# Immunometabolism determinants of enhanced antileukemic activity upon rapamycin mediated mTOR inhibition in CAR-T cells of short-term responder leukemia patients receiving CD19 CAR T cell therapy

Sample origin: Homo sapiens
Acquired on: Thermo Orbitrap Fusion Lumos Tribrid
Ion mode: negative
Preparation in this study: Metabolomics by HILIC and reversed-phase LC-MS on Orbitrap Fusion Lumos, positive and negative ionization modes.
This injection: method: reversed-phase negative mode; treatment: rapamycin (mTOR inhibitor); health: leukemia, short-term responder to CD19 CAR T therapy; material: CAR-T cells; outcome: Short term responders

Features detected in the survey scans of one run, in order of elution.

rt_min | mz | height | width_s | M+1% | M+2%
1.74 | 147.0299 | 1.7e5 | 5 | - | -
1.74 | 137.0357 | 9.3e4 | 5 | - | -
1.74 | 445.9572 | 8.2e4 | 4 | - | -
1.75 | 555.0400 | 2.5e5 | 4 | 25 | -
1.75 | 359.9702 | 2.0e5 | 4 | - | -
1.75 | 337.9879 | 1.9e5 | 5 | 15 | -
1.75 | 535.1382 | 1.6e5 | 4 | - | -
1.75 | 307.0588 | 1.1e5 | 4 | - | -
1.75 | 436.9057 | 9.6e4 | 2 | - | -
1.75 | 524.1107 | 9.0e4 | 4 | - | -
1.75 | 577.0222 | 8.6e4 | 2 | - | -
1.76 | 595.0201 | 1.6e5 | 6 | - | -
1.76 | 611.0149 | 1.4e5 | 6 | 26 | -
1.76 | 373.0857 | 8.3e4 | 7 | - | -
1.77 | 349.9887 | 2.4e5 | 4 | - | -
1.77 | 319.9101 | 1.7e5 | 8 | - | -
1.77 | 519.0810 | 1.2e5 | 5 | - | -
1.77 | 564.0900 | 1.2e5 | 6 | - | -
1.77 | 383.8584 | 1.1e5 | 10 | - | -
1.77 | 596.0039 | 1.1e5 | 5 | - | -
1.77 | 321.9070 | 1.0e5 | 8 | - | -
1.77 | 580.0855 | 9.4e4 | 5 | - | -
1.77 | 336.9859 | 8.2e4 | 9 | - | -
1.78 | 112.0151 | 6.0e5 | 3 | - | -
1.78 | 542.1083 | 2.2e5 | 6 | 14 | -
1.78 | 271.9541 | 1.1e5 | 9 | - | -
1.79 | 543.0922 | 2.3e5 | 6 | 18 | -
1.79 | 189.9805 | 2.3e5 | 5 | 18 | -
1.79 | 315.0041 | 2.2e5 | 8 | - | -
1.79 | 253.0036 | 2.2e5 | 8 | - | -
1.79 | 400.0190 | 2.0e5 | 5 | - | -
1.79 | 565.9157 | 1.8e5 | 7 | 22 | -
1.79 | 714.9546 | 1.7e5 | 5 | 42 | -
1.79 | 372.4385 | 1.2e5 | 7 | 51 | -
1.79 | 494.9250 | 9.6e4 | 7 | - | -
1.79 | 298.9657 | 9.4e4 | 7 | - | -
1.79 | 239.0093 | 9.2e4 | 7 | - | -
1.79 | 284.9409 | 9.2e4 | 7 | - | -
1.79 | 481.9628 | 8.9e4 | 6 | - | -
1.79 | 457.0434 | 8.3e4 | 7 | - | -
